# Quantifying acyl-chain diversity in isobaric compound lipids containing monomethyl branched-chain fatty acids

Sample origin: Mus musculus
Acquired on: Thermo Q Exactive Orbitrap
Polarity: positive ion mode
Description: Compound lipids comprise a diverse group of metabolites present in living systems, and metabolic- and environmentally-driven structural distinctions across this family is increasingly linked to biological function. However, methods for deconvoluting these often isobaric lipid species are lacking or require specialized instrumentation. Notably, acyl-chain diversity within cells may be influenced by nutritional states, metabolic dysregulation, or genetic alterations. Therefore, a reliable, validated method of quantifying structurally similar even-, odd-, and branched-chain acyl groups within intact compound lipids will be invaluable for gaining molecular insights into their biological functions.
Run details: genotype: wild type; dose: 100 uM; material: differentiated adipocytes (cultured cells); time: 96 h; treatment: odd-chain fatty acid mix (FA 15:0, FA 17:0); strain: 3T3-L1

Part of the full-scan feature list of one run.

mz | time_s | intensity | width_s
831.779 | 1622 | 7.8e5 | 10
876.840 | 1622 | 4.5e5 | 9
918.885 | 1622 | 3.2e5 | 8
219.703 | 1622 | 3.2e5 | 9
899.746 | 1623 | 2.6e6 | 9
910.824 | 1624 | 2.8e6 | 8
901.750 | 1624 | 6.8e5 | 8
578.556 | 1624 | 4.7e5 | 12
565.553 | 1624 | 4.6e5 | 7
915.776 | 1624 | 4.1e5 | 8
603.534 | 1625 | 1.3e6 | 16
1718.540 | 1626 | 9.1e5 | 7
865.761 | 1626 | 3.6e5 | 10
886.821 | 1628 | 1.7e6 | 18
760.585 | 1628 | 6.3e5 | 10
1689.533 | 1628 | 3.3e5 | 7
565.519 | 1628 | 1.9e6 | 8
1692.524 | 1628 | 1.5e6 | 6
874.734 | 1628 | 1.3e6 | 8
577.553 | 1628 | 1.0e6 | 12
892.870 | 1628 | 7.7e5 | 10
564.508 | 1628 | 5.8e5 | 10
1687.567 | 1628 | 3.1e5 | 3
891.777 | 1628 | 2.9e5 | 9
883.838 | 1628 | 2.9e5 | 13
916.831 | 1629 | 1.8e6 | 8
1662.513 | 1629 | 4.5e5 | 8
593.548 | 1629 | 3.4e5 | 14
925.743 | 1629 | 2.9e5 | 7
805.764 | 1630 | 2.5e6 | 10
906.885 | 1630 | 5.3e5 | 9
915.715 | 1630 | 3.2e5 | 9
827.746 | 1631 | 2.6e6 | 10
873.730 | 1631 | 1.9e6 | 9
563.504 | 1631 | 1.5e6 | 10
535.508 | 1631 | 1.4e6 | 10
851.826 | 1631 | 7.0e5 | 11
843.720 | 1631 | 3.5e5 | 9
521.493 | 1632 | 4.8e5 | 9
853.735 | 1632 | 3.8e5 | 7
839.747 | 1633 | 1.0e6 | 8
834.755 | 1634 | 3.1e6 | 4
808.739 | 1634 | 2.7e6 | 5
824.767 | 1634 | 2.6e6 | 6
794.723 | 1634 | 2.5e6 | 5
876.800 | 1634 | 2.3e6 | 4
862.784 | 1634 | 2.1e6 | 4
838.784 | 1634 | 1.9e6 | 5
846.755 | 1634 | 1.8e6 | 5
806.723 | 1634 | 1.8e6 | 4
818.724 | 1634 | 1.6e6 | 5
810.753 | 1634 | 1.6e6 | 5
865.803 | 1634 | 1.5e6 | 8
792.708 | 1634 | 1.4e6 | 4
549.489 | 1634 | 1.3e6 | 10
874.784 | 1634 | 1.2e6 | 4
860.767 | 1634 | 1.0e6 | 10
832.739 | 1634 | 9.8e5 | 4
780.707 | 1634 | 6.3e5 | 10
902.815 | 1634 | 5.3e5 | 10
732.552 | 1634 | 5.2e5 | 4
782.722 | 1634 | 4.6e5 | 5
766.693 | 1634 | 4.1e5 | 5
746.567 | 1634 | 4.0e5 | 11
768.707 | 1634 | 3.6e5 | 7
840.792 | 1634 | 2.9e5 | 5
778.693 | 1634 | 2.9e5 | 10
779.749 | 1634 | 2.9e6 | 7
825.808 | 1634 | 1.2e6 | 8
509.493 | 1634 | 9.7e5 | 7
938.854 | 1634 | 6.3e5 | 10
817.705 | 1634 | 4.3e5 | 9
537.491 | 1635 | 1.8e6 | 9
866.854 | 1635 | 1.2e6 | 7
949.820 | 1635 | 3.8e5 | 11
880.870 | 1636 | 8.0e5 | 7
838.822 | 1636 | 7.8e5 | 8
872.809 | 1636 | 4.5e5 | 7
946.874 | 1637 | 1.2e6 | 14
240.268 | 1637 | 8.6e5 | 13
939.856 | 1637 | 4.3e5 | 11
813.731 | 1638 | 1.0e6 | 8
867.820 | 1639 | 1.9e6 | 16
888.838 | 1639 | 1.3e6 | 13
988.926 | 1639 | 7.6e5 | 10
1002.943 | 1639 | 5.7e5 | 10
939.779 | 1639 | 3.5e5 | 9
871.771 | 1639 | 3.4e5 | 8
923.804 | 1640 | 1.6e6 | 10
974.911 | 1640 | 5.8e5 | 12
917.794 | 1641 | 4.9e5 | 8
912.838 | 1642 | 2.4e6 | 8
589.555 | 1644 | 2.6e6 | 8
948.894 | 1645 | 2.3e6 | 7
976.926 | 1645 | 2.3e6 | 8
867.778 | 1645 | 2.2e6 | 9
934.878 | 1645 | 2.1e6 | 8
913.763 | 1645 | 1.5e6 | 8
845.795 | 1645 | 1.2e6 | 9
890.855 | 1645 | 9.3e5 | 8
